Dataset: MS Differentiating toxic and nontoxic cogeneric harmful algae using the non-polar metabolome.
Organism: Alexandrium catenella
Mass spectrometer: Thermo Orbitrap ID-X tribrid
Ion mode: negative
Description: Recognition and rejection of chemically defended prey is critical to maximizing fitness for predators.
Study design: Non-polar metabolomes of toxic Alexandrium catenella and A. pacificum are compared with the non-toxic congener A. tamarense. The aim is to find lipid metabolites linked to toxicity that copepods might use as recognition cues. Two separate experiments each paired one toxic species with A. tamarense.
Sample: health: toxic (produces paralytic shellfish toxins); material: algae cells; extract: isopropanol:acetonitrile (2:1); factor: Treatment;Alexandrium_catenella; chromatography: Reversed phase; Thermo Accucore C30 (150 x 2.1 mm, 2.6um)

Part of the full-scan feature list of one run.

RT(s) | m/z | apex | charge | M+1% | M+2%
106 | 643.308 | 7.8e4 | - | - | -
107 | 520.350 | 1.2e5 | - | - | -
107 | 172.830 | 1.0e5 | - | - | -
107 | 199.851 | 9.2e4 | - | - | -
108 | 691.349 | 4.0e5 | 1 | 52 | 11
108 | 805.326 | 3.4e5 | 1 | 45 | -
108 | 200.859 | 2.8e5 | - | - | -
108 | 393.172 | 1.7e5 | - | - | -
108 | 1021.502 | 8.7e4 | 1 | 66 | -
108 | 258.901 | 8.4e4 | - | - | -
108 | 369.301 | 8.4e4 | - | - | -
108 | 219.833 | 7.9e4 | - | - | -
108 | 170.833 | 1.7e5 | - | - | -
108 | 481.258 | 1.4e5 | - | - | -
108 | 358.994 | 8.9e4 | - | - | -
108 | 971.535 | 8.4e4 | - | - | -
109 | 857.433 | 1.2e5 | - | - | -
109 | 168.836 | 1.2e5 | - | - | -
109 | 212.911 | 1.2e5 | - | - | -
109 | 731.365 | 9.3e4 | - | - | -
109 | 340.203 | 3.4e5 | - | - | -
110 | 656.401 | 2.1e5 | 1 | 41 | -
110 | 383.259 | 4.7e5 | 1 | 26 | -
110 | 504.072 | 1.8e5 | - | - | -
110 | 608.380 | 1.4e5 | 1 | 42 | -
110 | 571.288 | 1.1e5 | - | - | -
110 | 367.285 | 1.1e5 | - | - | -
110 | 909.449 | 9.6e4 | - | - | -
110 | 483.009 | 9.4e4 | - | - | -
110 | 369.207 | 8.4e4 | - | - | -
110 | 756.433 | 8.3e4 | - | - | -
110 | 367.216 | 8.2e4 | - | - | -
111 | 507.274 | 1.8e5 | 1 | 35 | -
111 | 576.375 | 1.1e5 | - | - | -
111 | 173.436 | 8.5e4 | - | - | -
111 | 564.375 | 2.5e5 | 1 | 31 | -
111 | 502.074 | 1.7e5 | - | - | -
111 | 671.200 | 1.2e5 | - | - | -
111 | 707.161 | 1.1e5 | - | - | -
112 | 419.302 | 1.3e5 | - | - | -
112 | 441.265 | 1.2e5 | - | - | -
112 | 1049.533 | 1.1e5 | - | - | -
112 | 784.994 | 1.0e5 | - | - | -
112 | 1279.354 | 8.5e4 | 1 | 70 | -
113 | 898.971 | 1.9e5 | - | - | -
113 | 861.434 | 1.4e5 | 1 | 32 | -
113 | 519.274 | 1.1e5 | - | - | -
113 | 226.995 | 1.1e5 | - | - | -
113 | 295.228 | 9.5e4 | - | - | -
113 | 439.286 | 8.6e4 | - | - | -
113 | 1023.732 | 7.8e4 | 1 | 69 | -
114 | 536.372 | 3.5e5 | - | - | -
114 | 159.975 | 2.1e5 | - | - | -
114 | 535.314 | 1.0e5 | - | - | -
114 | 875.444 | 1.4e5 | - | - | -
114 | 1263.361 | 1.3e5 | 1 | 93 | 51
114 | 923.465 | 8.8e4 | - | - | -
114 | 639.173 | 8.1e4 | - | - | -
114 | 541.280 | 8.0e4 | - | - | -
115 | 609.328 | 3.0e5 | 1 | 34 | -
115 | 367.231 | 2.1e5 | - | - | -
115 | 629.225 | 1.6e5 | 1 | 46 | -
115 | 767.493 | 2.1e5 | 1 | 59 | -
115 | 299.099 | 1.6e5 | - | - | -
115 | 259.002 | 1.4e5 | - | - | -
115 | 711.488 | 1.4e5 | - | - | -
115 | 679.407 | 1.1e5 | - | - | -
115 | 653.302 | 9.1e4 | - | - | -
115 | 368.999 | 9.0e4 | - | - | -
115 | 254.987 | 8.1e4 | - | - | -
115 | 439.126 | 8.0e4 | - | - | -
116 | 963.386 | 3.7e5 | 1 | 66 | -
116 | 737.172 | 3.1e5 | 1 | 45 | 14
116 | 383.223 | 1.5e5 | - | - | -
116 | 483.274 | 1.4e5 | - | - | -
116 | 264.161 | 1.3e5 | - | - | -
116 | 783.162 | 1.3e5 | 1 | 49 | -
116 | 1293.370 | 1.1e5 | - | - | -
116 | 681.419 | 9.0e4 | - | - | -
116 | 889.442 | 8.8e4 | - | - | -
116 | 515.016 | 8.3e4 | - | - | -
116 | 985.551 | 7.8e4 | - | - | -
116 | 407.187 | 2.0e5 | - | - | -
116 | 1294.373 | 1.5e5 | 1 | 61 | -
116 | 156.981 | 1.2e5 | - | - | -
116 | 1247.365 | 1.1e5 | 1 | 78 | 47
116 | 747.409 | 8.7e4 | - | - | -
117 | 672.185 | 4.0e5 | 1 | 19 | -
117 | 969.556 | 3.9e5 | 1 | 62 | 19
117 | 373.111 | 2.2e5 | - | - | -
117 | 343.227 | 1.8e5 | - | - | -
117 | 897.372 | 9.2e4 | - | - | -
117 | 823.443 | 9.1e4 | - | - | -
117 | 299.259 | 7.9e4 | - | - | -
118 | 1299.540 | 2.9e5 | 1 | 112 | 36
118 | 593.359 | 1.4e5 | - | - | -
118 | 273.187 | 3.1e5 | 1 | 20 | -
118 | 1158.552 | 2.5e5 | 1 | 107 | 39
118 | 425.327 | 2.0e5 | - | - | -
118 | 417.211 | 1.8e5 | - | - | -
118 | 402.114 | 1.6e5 | - | - | -
118 | 783.026 | 8.3e4 | - | - | -
118 | 501.036 | 7.9e4 | - | - | -
118 | 739.394 | 7.9e4 | - | - | -
119 | 588.375 | 1.8e5 | 1 | 35 | -
119 | 1051.549 | 1.1e5 | - | - | -
119 | 757.381 | 1.0e5 | - | - | -
119 | 579.027 | 8.5e4 | - | - | -
119 | 537.018 | 8.3e4 | - | - | -
120 | 699.381 | 4.4e5 | 1 | 42 | 8
120 | 476.302 | 2.7e5 | 1 | 26 | -
120 | 544.290 | 1.3e5 | - | - | -
120 | 1091.719 | 1.2e5 | 1 | 64 | -
120 | 648.343 | 1.1e5 | 1 | 54 | -
120 | 659.117 | 1.1e5 | - | - | -
120 | 451.039 | 1.0e5 | - | - | -
120 | 637.287 | 8.5e4 | - | - | -
120 | 430.297 | 7.8e4 | - | - | -
120 | 1796.082 | 2.0e5 | 1 | 52 | -
120 | 1513.098 | 1.7e5 | 1 | 86 | 62
120 | 659.401 | 1.3e5 | 1 | 52 | -
120 | 739.299 | 9.0e4 | - | - | -
121 | 1654.089 | 1.7e5 | 1 | 94 | 58
121 | 1235.216 | 1.2e5 | 2 | 145 | -
121 | 1480.903 | 1.2e5 | - | - | -
121 | 1795.076 | 1.0e5 | - | - | -
121 | 213.015 | 8.4e4 | - | - | -
121 | 1305.711 | 3.5e5 | 2 | 93 | -
121 | 397.332 | 2.7e5 | 1 | 22 | -
121 | 603.355 | 2.0e5 | - | - | -
121 | 429.286 | 1.9e5 | - | - | -
121 | 720.400 | 1.8e5 | 1 | 40 | -
121 | 618.385 | 1.2e5 | - | - | -
121 | 1550.395 | 1.1e5 | 2 | 165 | -
121 | 1083.753 | 1.0e5 | - | - | -
121 | 1481.404 | 8.9e4 | - | - | -
121 | 645.343 | 7.8e4 | - | - | -
121 | 1796.583 | 7.8e4 | 2 | 134 | -
122 | 692.459 | 3.2e5 | 1 | 29 | -
122 | 395.244 | 2.5e5 | 1 | 20 | -
122 | 887.481 | 1.4e5 | - | - | -
122 | 990.532 | 1.3e5 | 2 | 136 | -
122 | 771.396 | 1.2e5 | 1 | 45 | -
122 | 297.244 | 1.0e5 | - | - | -
122 | 773.414 | 9.7e4 | - | - | -
122 | 717.422 | 9.2e4 | 1 | 52 | -
122 | 354.301 | 9.0e4 | - | - | -
122 | 351.008 | 7.8e4 | - | - | -
122 | 397.275 | 7.8e4 | - | - | -
123 | 505.303 | 3.9e5 | 1 | 31 | -
123 | 580.339 | 1.5e5 | 1 | 50 | -
123 | 386.197 | 1.5e5 | - | - | -
123 | 413.270 | 1.4e5 | - | - | -
123 | 785.409 | 1.0e5 | - | - | -
123 | 719.361 | 1.0e5 | - | - | -
123 | 689.246 | 1.0e5 | - | - | -
123 | 885.465 | 8.8e4 | - | - | -
124 | 339.290 | 2.0e5 | - | - | -
124 | 863.483 | 1.3e5 | 1 | 70 | -
124 | 705.242 | 1.2e5 | - | - | -
124 | 315.007 | 8.0e4 | - | - | -
124 | 734.186 | 4.1e5 | 1 | 56 | 18
124 | 1128.541 | 1.4e5 | 1 | 70 | -
124 | 1174.546 | 1.1e5 | - | - | -
124 | 1103.639 | 9.5e4 | - | - | -
125 | 743.341 | 1.8e5 | 1 | 44 | -
125 | 1272.535 | 1.8e5 | 1 | 31 | -
125 | 413.327 | 1.2e5 | - | - | -
125 | 439.343 | 1.0e5 | - | - | -
125 | 300.992 | 9.8e4 | - | - | -
125 | 1265.982 | 9.6e4 | - | - | -
125 | 809.437 | 8.6e4 | - | - | -
125 | 160.974 | 7.9e4 | - | - | -
125 | 469.285 | 3.5e5 | 1 | 29 | -
125 | 665.325 | 3.1e5 | 1 | 51 | 44
125 | 756.490 | 3.1e5 | 1 | 37 | -
125 | 173.435 | 1.5e5 | - | - | -
125 | 692.344 | 1.1e5 | - | - | -
125 | 1083.490 | 9.7e4 | 1 | 77 | -
125 | 419.295 | 9.6e4 | - | - | -
125 | 787.337 | 8.8e4 | - | - | -
126 | 707.161 | 2.9e5 | 1 | 49 | -
126 | 1113.464 | 2.8e5 | 1 | 64 | -
126 | 159.975 | 2.7e5 | - | - | -
126 | 939.383 | 2.5e5 | 1 | 71 | -
126 | 513.311 | 2.3e5 | - | - | -
126 | 381.247 | 2.0e5 | 1 | 28 | -
126 | 1315.535 | 1.5e5 | - | - | -
126 | 374.239 | 1.4e5 | - | - | -
126 | 367.231 | 1.3e5 | - | - | -
126 | 799.157 | 1.2e5 | - | - | -
126 | 701.459 | 9.0e4 | - | - | -
126 | 684.171 | 8.9e4 | - | - | -
126 | 963.496 | 8.9e4 | - | - | -
126 | 375.236 | 4.8e5 | 1 | 22 | -
126 | 642.174 | 4.6e5 | 1 | 19 | -
126 | 1279.355 | 4.4e5 | 1 | 113 | 69
126 | 859.450 | 2.7e5 | 1 | 44 | -
126 | 401.235 | 2.6e5 | - | - | -
126 | 401.164 | 2.1e5 | - | - | -
126 | 458.162 | 2.1e5 | - | - | -
126 | 879.478 | 2.0e5 | - | - | -
126 | 847.452 | 1.8e5 | 1 | 59 | -
126 | 790.511 | 1.7e5 | - | - | -
126 | 531.319 | 1.4e5 | - | - | -
126 | 557.336 | 1.1e5 | - | - | -
126 | 1325.360 | 1.0e5 | 1 | 73 | -
126 | 421.239 | 9.7e4 | - | - | -
126 | 657.310 | 9.6e4 | - | - | -
127 | 170.833 | 2.2e5 | - | - | -
127 | 168.836 | 1.2e5 | - | - | -
127 | 675.150 | 1.1e5 | - | - | -
127 | 403.300 | 9.5e4 | - | - | -
127 | 954.853 | 9.1e4 | - | - | -
127 | 775.430 | 9.0e4 | - | - | -
127 | 661.155 | 8.8e4 | - | - | -
127 | 499.020 | 8.5e4 | - | - | -
127 | 741.443 | 8.0e4 | - | - | -
127 | 433.275 | 7.8e4 | - | - | -
127 | 423.291 | 2.5e5 | 1 | 43 | -
127 | 791.426 | 2.4e5 | 1 | 53 | -
127 | 411.348 | 2.3e5 | - | - | -
127 | 670.417 | 1.4e5 | - | - | -
127 | 1316.538 | 1.2e5 | 1 | 79 | -
127 | 159.979 | 1.2e5 | - | - | -
127 | 200.859 | 1.1e5 | - | - | -
127 | 841.438 | 1.0e5 | - | - | -
127 | 768.951 | 9.4e4 | - | - | -
128 | 684.433 | 4.6e5 | 1 | 47 | -
128 | 401.270 | 2.7e5 | 1 | 29 | -
128 | 639.388 | 1.7e5 | - | - | -
128 | 871.565 | 1.7e5 | 1 | 56 | -
128 | 854.543 | 1.5e5 | 1 | 68 | -
128 | 455.317 | 1.2e5 | - | - | -
128 | 276.992 | 9.6e4 | - | - | -
128 | 735.399 | 9.3e4 | - | - | -
129 | 719.257 | 4.0e5 | 1 | 41 | -
129 | 833.436 | 3.7e5 | - | - | -
129 | 987.496 | 2.5e5 | 1 | 73 | -
129 | 662.346 | 2.4e5 | 1 | 44 | -
129 | 749.425 | 1.9e5 | 1 | 53 | -
129 | 691.427 | 1.8e5 | 1 | 44 | -
129 | 341.212 | 1.5e5 | - | - | -
129 | 291.008 | 1.5e5 | - | - | -
129 | 669.184 | 1.2e5 | - | - | -
129 | 711.501 | 1.2e5 | - | - | -
129 | 533.043 | 9.4e4 | - | - | -
129 | 451.039 | 9.2e4 | - | - | -
129 | 985.499 | 8.4e4 | - | - | -
129 | 299.099 | 3.1e5 | - | - | -
129 | 409.332 | 2.0e5 | 1 | 34 | -
129 | 345.104 | 1.6e5 | - | - | -
129 | 862.533 | 1.3e5 | - | - | -
129 | 192.989 | 1.2e5 | - | - | -
129 | 172.830 | 1.2e5 | - | - | -
129 | 439.286 | 9.4e4 | - | - | -
129 | 218.989 | 7.9e4 | - | - | -
130 | 720.352 | 4.5e5 | 1 | 35 | -
130 | 395.247 | 2.9e5 | 1 | 20 | -
130 | 959.502 | 1.9e5 | 1 | 41 | -
130 | 665.403 | 1.5e5 | - | - | -
130 | 903.439 | 1.2e5 | - | - | -
130 | 447.276 | 1.1e5 | - | - | -
130 | 1936.068 | 1.1e5 | 1 | 145 | -
130 | 241.011 | 1.0e5 | - | - | -
130 | 353.004 | 1.0e5 | - | - | -
130 | 880.482 | 8.8e4 | - | - | -
130 | 419.032 | 8.6e4 | - | - | -
130 | 475.268 | 8.3e4 | - | - | -
130 | 877.462 | 8.2e4 | - | - | -
130 | 879.431 | 7.9e4 | - | - | -
130 | 447.027 | 7.9e4 | - | - | -
130 | 399.254 | 2.9e5 | - | - | -
130 | 866.510 | 2.7e5 | - | - | -
130 | 283.001 | 8.1e4 | - | - | -
130 | 463.022 | 7.7e4 | - | - | -
131 | 918.990 | 2.7e5 | - | - | -
131 | 620.401 | 2.4e5 | 1 | 29 | -
131 | 271.228 | 2.2e5 | - | - | -
131 | 966.541 | 1.7e5 | 1 | 71 | -
131 | 715.190 | 1.6e5 | 1 | 35 | -
131 | 605.315 | 1.4e5 | - | - | -
131 | 757.438 | 1.2e5 | 1 | 54 | -
131 | 637.372 | 9.3e4 | - | - | -
131 | 788.496 | 9.2e4 | - | - | -
131 | 158.978 | 8.4e4 | - | - | -
131 | 880.543 | 8.0e4 | - | - | -
131 | 651.305 | 7.9e4 | - | - | -
131 | 739.431 | 3.8e5 | 1 | 41 | -
131 | 367.264 | 3.1e5 | 1 | 24 | -
131 | 961.517 | 2.9e5 | 1 | 56 | -
131 | 935.484 | 2.9e5 | 1 | 52 | -
131 | 653.406 | 1.2e5 | - | - | -
131 | 746.449 | 1.2e5 | 1 | 50 | -
131 | 691.398 | 1.1e5 | - | - | -
131 | 997.494 | 9.5e4 | 1 | 57 | -
132 | 655.421 | 3.3e5 | 1 | 46 | -
132 | 369.207 | 3.3e5 | 1 | 28 | -
132 | 769.415 | 2.1e5 | 1 | 52 | -
132 | 413.339 | 1.7e5 | - | - | -
132 | 867.513 | 1.4e5 | - | - | -
132 | 459.312 | 1.3e5 | - | - | -
132 | 1190.737 | 1.3e5 | 1 | 74 | -
132 | 815.405 | 1.2e5 | - | - | -
132 | 562.323 | 1.1e5 | - | - | -
132 | 755.425 | 1.1e5 | 1 | 52 | -
132 | 924.569 | 7.9e4 | - | - | -
132 | 521.361 | 1.7e5 | - | - | -
132 | 439.274 | 1.5e5 | - | - | -
132 | 628.368 | 1.5e5 | - | - | -
132 | 500.360 | 1.4e5 | - | - | -
132 | 1075.511 | 1.3e5 | - | - | -
132 | 483.300 | 1.2e5 | - | - | -
132 | 881.494 | 1.2e5 | - | - | -
132 | 441.301 | 1.0e5 | - | - | -
132 | 828.548 | 9.7e4 | - | - | -
132 | 881.449 | 8.9e4 | - | - | -
133 | 373.010 | 1.7e5 | - | - | -
133 | 719.140 | 9.6e4 | - | - | -
133 | 689.412 | 8.4e4 | - | - | -
134 | 429.265 | 2.2e5 | - | - | -
134 | 803.426 | 1.8e5 | 1 | 40 | -
134 | 948.585 | 1.6e5 | - | - | -
134 | 594.349 | 1.6e5 | - | - | -
134 | 631.331 | 1.2e5 | - | - | -
134 | 855.478 | 1.2e5 | - | - | -
134 | 930.490 | 1.1e5 | - | - | -
134 | 720.454 | 1.0e5 | - | - | -
134 | 754.415 | 9.2e4 | - | - | -
134 | 891.515 | 8.6e4 | - | - | -
134 | 527.327 | 8.4e4 | - | - | -
134 | 818.948 | 8.4e4 | - | - | -
134 | 490.885 | 7.7e4 | - | - | -
134 | 383.259 | 3.1e5 | - | - | -
134 | 493.358 | 2.5e5 | 1 | 20 | -
134 | 520.387 | 1.4e5 | - | - | -
134 | 365.236 | 1.4e5 | - | - | -
134 | 676.848 | 1.1e5 | - | - | -
134 | 370.994 | 8.7e4 | - | - | -
135 | 818.543 | 4.7e5 | 1 | 47 | 13
135 | 737.415 | 3.8e5 | 1 | 45 | -
135 | 711.231 | 3.6e5 | 1 | 51 | -
135 | 957.431 | 3.4e5 | 1 | 60 | 25
135 | 1379.810 | 1.9e5 | 1 | 97 | -
135 | 747.289 | 1.7e5 | 1 | 44 | -
135 | 700.198 | 1.6e5 | - | - | -
135 | 355.019 | 1.6e5 | - | - | -
135 | 678.846 | 1.5e5 | - | - | -
135 | 1053.108 | 1.4e5 | - | - | -
135 | 467.375 | 1.3e5 | - | - | -
135 | 727.226 | 1.2e5 | 1 | 66 | -
135 | 784.485 | 1.1e5 | - | - | -
135 | 899.462 | 1.1e5 | 1 | 67 | -
135 | 398.291 | 9.5e4 | - | - | -
135 | 404.302 | 9.2e4 | - | - | -
135 | 926.601 | 8.4e4 | - | - | -
135 | 443.302 | 8.0e4 | - | - | -
135 | 297.244 | 7.8e4 | - | - | -
135 | 833.425 | 3.6e5 | 1 | 59 | -
135 | 699.195 | 2.0e5 | - | - | -
135 | 895.447 | 1.8e5 | 1 | 67 | -
135 | 718.438 | 1.2e5 | - | - | -
135 | 724.464 | 1.1e5 | - | - | -
135 | 437.023 | 1.1e5 | - | - | -
135 | 670.417 | 1.0e5 | - | - | -
135 | 776.912 | 9.3e4 | - | - | -
135 | 239.060 | 8.4e4 | - | - | -
135 | 242.987 | 7.8e4 | - | - | -
136 | 1033.538 | 3.3e5 | - | - | -
136 | 659.401 | 1.8e5 | 1 | 43 | -
136 | 800.532 | 1.8e5 | - | - | -
136 | 782.470 | 1.8e5 | 1 | 62 | -
136 | 941.437 | 1.5e5 | 1 | 64 | -
136 | 974.585 | 9.2e4 | - | - | -
136 | 939.421 | 8.7e4 | - | - | -
136 | 244.986 | 7.7e4 | - | - | -
136 | 797.449 | 2.3e5 | 1 | 64 | -
136 | 916.510 | 1.8e5 | - | - | -
136 | 1665.958 | 1.1e5 | - | - | -
137 | 271.228 | 3.1e5 | - | - | -
137 | 439.380 | 2.7e5 | - | - | -
137 | 1103.542 | 1.7e5 | - | - | -
137 | 944.551 | 1.5e5 | - | - | -
137 | 622.417 | 1.5e5 | - | - | -
137 | 405.017 | 1.4e5 | - | - | -
137 | 977.600 | 1.3e5 | 1 | 59 | -
137 | 835.439 | 1.2e5 | - | - | -
137 | 308.998 | 1.2e5 | - | - | -
137 | 194.989 | 1.1e5 | - | - | -
137 | 285.244 | 1.1e5 | - | - | -
137 | 1534.881 | 9.8e4 | 1 | 76 | -
137 | 180.989 | 9.3e4 | - | - | -
137 | 1025.525 | 9.3e4 | - | - | -
137 | 769.915 | 8.6e4 | - | - | -
137 | 527.339 | 7.7e4 | - | - | -
137 | 551.033 | 7.7e4 | - | - | -
137 | 816.527 | 2.7e5 | 1 | 49 | -
137 | 665.412 | 2.5e5 | 1 | 53 | -
137 | 817.430 | 1.8e5 | - | - | -
137 | 409.263 | 1.4e5 | - | - | -
